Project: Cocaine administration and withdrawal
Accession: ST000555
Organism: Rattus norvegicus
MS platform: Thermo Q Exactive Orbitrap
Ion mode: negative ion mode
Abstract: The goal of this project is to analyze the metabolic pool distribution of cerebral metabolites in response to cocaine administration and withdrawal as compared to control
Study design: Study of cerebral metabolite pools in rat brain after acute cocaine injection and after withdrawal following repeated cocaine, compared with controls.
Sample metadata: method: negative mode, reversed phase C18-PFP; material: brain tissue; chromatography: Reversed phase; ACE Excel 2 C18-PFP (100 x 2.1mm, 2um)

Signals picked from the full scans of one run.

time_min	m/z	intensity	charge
4.87	405.3	7.6e3	-
4.87	441.3	7.5e3	1
4.88	431.3	1.0e4	-
4.88	239.2	8.5e3	-
4.88	512.5	8.4e3	-
4.88	455.4	3.5e4	1
4.88	287.2	3.3e4	1
4.88	477.3	8.6e3	-
4.88	383.3	6.5e3	-
4.88	180.2	6.4e3	-
4.89	503.3	8.7e3	-
4.89	357.3	7.9e3	-
4.90	298.2	2.7e4	1
4.90	229.2	1.7e4	1
4.90	481.2	1.0e4	1
4.90	963.9	1.0e4	-
4.90	520.3	9.6e3	-
4.90	387.3	8.3e3	-
4.90	303.1	6.1e3	-
4.90	972.0	1.9e4	-
4.90	380.1	1.4e4	-
4.90	379.3	1.0e4	-
4.90	195.1	7.6e3	-
4.90	236.2	7.1e3	-
4.90	837.4	6.7e3	1
4.90	395.3	6.5e3	-
4.90	282.4	5.9e3	-
4.90	671.2	5.5e3	-
4.90	245.0	5.5e3	-
4.90	544.6	5.4e3	1
4.91	335.2	2.1e4	-
4.91	398.3	1.5e4	-
4.91	187.2	1.4e4	-
4.91	257.2	1.0e4	-
4.92	311.3	2.9e4	-
4.92	243.2	2.1e4	-
4.92	433.4	1.4e4	1
4.92	312.4	1.1e4	-
4.92	929.3	8.9e3	-
4.92	366.3	6.3e3	-
4.92	260.1	1.7e4	1
4.92	535.5	1.6e4	-
4.92	183.1	1.2e4	-
4.92	505.3	9.3e3	-
4.92	483.3	7.8e3	-
4.93	297.2	1.2e4	-
4.93	263.1	8.6e3	-
4.93	228.5	6.7e3	-
4.93	430.6	5.5e3	-
4.93	360.3	5.5e3	-
4.94	341.4	1.1e4	-
4.94	487.8	1.0e4	-
4.94	342.3	7.0e3	-
4.95	315.2	1.9e4	-
4.95	250.3	1.7e4	-
4.95	431.3	8.9e3	-
4.95	444.3	5.8e3	-
4.96	253.3	2.0e4	1
4.96	265.2	1.5e4	-
4.96	309.2	1.4e4	-
4.96	371.2	8.4e3	-
4.96	421.2	6.5e3	-
4.96	319.2	3.2e4	1
4.96	339.3	1.5e4	-
4.96	167.0	1.2e4	-
4.96	301.1	1.2e4	-
4.97	399.2	1.4e4	-
4.97	207.0	1.1e4	-
4.97	457.4	8.0e3	-
4.97	454.3	7.4e3	-
4.98	412.9	3.7e4	-
4.98	449.2	3.0e4	1
4.98	400.3	1.1e4	-
4.98	369.2	8.9e3	-
4.98	382.0	8.9e3	-
4.98	625.1	8.7e3	1
4.99	536.3	3.3e4	1
4.99	475.4	2.2e4	1
4.99	519.3	2.0e4	1
4.99	325.3	1.3e4	-
4.99	602.2	9.7e3	1
4.99	620.0	9.4e3	1
4.99	277.2	9.1e3	-
4.99	579.8	8.3e3	-
4.99	374.3	7.0e3	-
4.99	474.4	6.3e3	-
4.99	572.3	5.9e3	-
4.99	989.3	5.7e3	-
4.99	708.4	5.4e3	-
4.99	195.1	3.0e4	-
4.99	248.2	2.2e4	-
4.99	601.3	7.7e3	-
4.99	440.3	7.4e3	-
4.99	933.5	7.0e3	-
4.99	356.4	7.0e3	-
4.99	801.3	6.9e3	-
4.99	704.1	6.6e3	-
4.99	579.0	6.0e3	-
4.99	432.4	5.5e3	-
4.99	729.5	5.5e3	-
